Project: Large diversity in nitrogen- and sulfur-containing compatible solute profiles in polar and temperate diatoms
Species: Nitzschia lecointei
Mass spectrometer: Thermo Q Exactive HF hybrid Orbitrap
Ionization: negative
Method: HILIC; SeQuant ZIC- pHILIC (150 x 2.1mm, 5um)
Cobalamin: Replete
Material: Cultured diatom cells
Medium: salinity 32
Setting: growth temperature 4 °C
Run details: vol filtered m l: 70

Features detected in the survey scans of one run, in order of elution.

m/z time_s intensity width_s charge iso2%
93.045 214 2.3e5 25 - -
133.051 214 1.8e5 12 - -
134.035 214 1.5e5 21 - -
108.056 214 1.1e5 9 - -
128.034 214 1.1e5 8 - -
109.941 214 9.6e4 12 - -
115.003 215 1.0e5 14 - -
114.019 215 8.9e4 9 - -
283.637 215 8.0e4 8 - -
137.082 216 1.4e5 7 - -
239.140 216 1.0e5 19 - -
88.003 217 1.5e5 15 - -
188.939 217 1.1e5 11 - -
138.019 217 1.0e5 7 - -
227.201 218 1.5e5 62 - -
284.268 219 3.0e5 179 - -
61.027 219 3.0e5 36 - -
84.008 219 1.8e5 25 - -
171.102 219 7.6e4 5 - -
82.040 220 4.5e5 4 - -
145.051 220 3.3e5 5 - -
107.043 220 2.2e5 11 - -
124.051 220 1.7e5 13 - -
99.019 220 1.5e5 13 - -
238.128 221 8.0e4 8 - -
164.035 222 1.4e5 34 - -
227.486 224 2.0e5 66 - -
122.024 225 3.8e5 38 - -
141.000 225 1.3e5 29 - -
87.008 226 3.3e5 37 - -
103.039 228 9.7e4 11 - -
148.051 230 1.3e5 6 - -
109.941 232 1.1e5 6 - -
61.017 234 4.4e5 18 - -
63.999 235 1.7e5 8 - -
96.008 235 1.2e5 7 - -
60.958 236 1.9e5 6 - -
211.952 237 2.4e5 27 - -
231.943 237 2.0e5 19 - -
316.921 237 1.5e5 22 - -
225.926 238 2.1e5 21 - -
227.484 238 2.0e5 123 - -
126.904 239 1.7e5 17 - -
114.935 240 5.0e5 22 - -
89.023 240 1.2e5 9 - -
82.040 241 6.0e5 9 - -
62.984 241 4.7e5 17 - -
92.024 241 3.8e5 8 - -
81.045 241 2.1e5 8 - -
110.035 241 1.9e5 8 - -
248.894 242 6.7e5 15 - -
161.913 242 6.2e5 17 - -
132.056 243 6.3e5 5 - -
250.892 243 3.5e5 13 - -
105.045 243 2.8e5 13 - -
61.036 243 2.8e5 17 - -
134.035 243 2.8e5 23 - -
121.051 243 2.6e5 14 - -
131.035 243 2.3e5 10 - -
157.051 243 2.1e5 7 - -
130.040 244 3.9e5 7 - -
133.051 244 2.9e5 8 - -
68.013 244 2.6e5 9 - -
115.920 244 2.3e5 12 - -
148.051 244 2.1e5 6 - -
171.067 244 2.0e5 6 - -
163.062 244 1.9e5 6 - -
61.006 244 1.8e5 12 - -
107.024 244 1.2e5 11 - -
60.869 245 6.9e5 15 - -
96.008 246 1.3e5 6 - -
168.059 246 1.1e5 13 - -
65.013 247 3.2e5 8 - -
61.027 248 2.6e5 14 - -
214.077 249 1.0e5 7 - -
249.055 250 2.6e5 20 - -
194.905 250 1.1e5 8 - -
115.039 251 2.3e5 32 - -
235.954 251 1.1e5 7 - -
194.076 252 1.5e5 14 - -
111.019 252 1.3e5 16 - -
114.935 253 4.6e5 29 - -
60.957 253 2.5e5 15 - -
100.985 254 1.5e5 20 - -
74.993 254 9.6e4 8 - -
91.029 255 5.9e5 4 - -
92.024 255 4.5e5 9 - -
65.013 255 3.9e5 7 - -
145.051 255 3.7e5 6 - -
81.045 255 3.1e5 8 - -
136.051 255 2.5e5 19 - -
186.078 255 2.5e5 7 - -
171.067 255 2.3e5 8 - -
133.051 255 1.9e5 8 - -
95.024 255 1.6e5 14 - -
114.019 255 1.2e5 11 - -
147.067 255 1.0e5 6 - -
120.056 256 4.5e5 5 - -
71.013 256 3.9e5 68 - -
118.040 256 3.1e5 4 - -
163.062 256 2.6e5 6 - -
148.051 256 1.9e5 15 - -
157.051 256 1.9e5 6 - -
227.480 256 1.5e5 11 - -
159.067 256 1.4e5 6 - -
61.017 257 5.5e5 12 - -
61.009 257 1.4e5 7 - -
96.976 258 2.7e5 42 - -
80.964 259 6.5e5 303 - -
84.008 259 1.6e5 20 - -
231.943 259 1.3e5 5 - -
60.979 260 2.7e5 21 - -
128.034 260 1.1e5 15 - -
60.869 262 5.9e5 10 - -
73.028 262 3.2e5 35 - -
178.081 265 1.9e5 40 - -
111.055 265 1.2e5 7 - -
309.113 265 9.4e4 7 - -
180.093 266 3.8e5 33 - -
74.993 266 1.5e5 20 - -
60.869 266 6.9e5 13 - -
65.997 266 1.9e5 9 - -
87.008 266 1.4e5 21 - -
131.035 267 1.2e5 8 - -
88.003 267 1.2e5 15 - -
180.090 270 2.0e5 28 - -
72.992 270 1.3e5 8 - -
61.017 271 4.6e5 30 - -
82.040 272 6.5e5 6 - -
68.013 272 2.9e5 20 - -
110.035 272 1.8e5 8 - -
159.067 272 1.3e5 14 - -
96.008 273 1.4e5 13 - -
124.051 273 1.2e5 11 - -
135.944 274 6.7e5 115 - -
114.935 274 4.4e5 7 - -
171.138 274 2.0e5 99 - -
213.074 275 2.0e5 8 - -
61.004 277 2.7e5 29 - -
118.040 277 2.1e5 5 - -
163.062 277 2.0e5 17 - -
130.040 277 1.8e5 12 - -
157.051 277 1.4e5 6 - -
60.974 277 1.4e5 7 - -
132.056 279 4.5e5 6 - -
95.979 279 3.8e5 181 - -
227.481 279 1.7e5 15 - -
84.008 279 1.7e5 38 - -
107.024 279 1.2e5 13 - -
117.928 280 1.7e5 89 - -
239.140 280 1.0e5 12 - -
101.023 280 9.8e4 20 - -
168.049 280 9.0e4 7 - -
141.001 280 1.6e5 76 - -
95.983 281 1.1e5 7 - -
146.024 283 1.3e5 18 - -
121.028 284 1.5e5 8 - -
132.056 285 6.5e5 7 - -
105.045 285 3.8e5 7 - -
171.067 285 3.7e5 8 - -
136.051 285 3.5e5 8 - -
150.066 285 3.2e5 5 - -
60.979 285 2.8e5 44 - -
61.027 285 2.7e5 23 - -
148.051 285 2.2e5 6 - -
164.035 285 1.5e5 43 - -
91.029 286 5.4e5 6 - -
123.055 286 3.3e5 5 - -
68.013 286 2.5e5 6 - -
118.040 286 2.2e5 7 - -
96.008 286 1.1e5 9 - -
311.169 287 1.9e5 14 - -
179.958 287 1.4e5 33 - -
148.952 287 7.1e4 7 - -
112.998 288 1.8e5 15 - -
99.019 288 1.6e5 20 - -
227.201 288 1.4e5 32 - -
88.003 289 1.5e5 8 - -
74.993 290 1.5e5 26 - -
100.984 291 1.5e5 130 - -
212.951 293 1.3e5 22 - -
109.941 293 1.2e5 23 - -
132.056 295 6.0e5 4 - -
215.092 295 1.0e5 14 - -
114.935 296 4.9e5 19 - -
143.107 296 2.1e5 13 - -
88.039 296 1.0e5 10 - -
93.000 297 3.1e5 16 - -
137.940 298 3.4e5 117 - -
325.185 298 1.5e5 22 - -
194.905 299 2.7e5 79 - -
63.999 299 1.5e5 7 - -
277.145 299 1.1e5 19 - -
121.051 300 6.0e5 7 - -
92.024 300 5.9e5 6 - -
123.055 300 5.1e5 4 - -
136.051 300 4.4e5 4 - -
118.040 300 4.1e5 7 - -
159.067 300 3.7e5 7 - -
134.035 300 3.5e5 5 - -
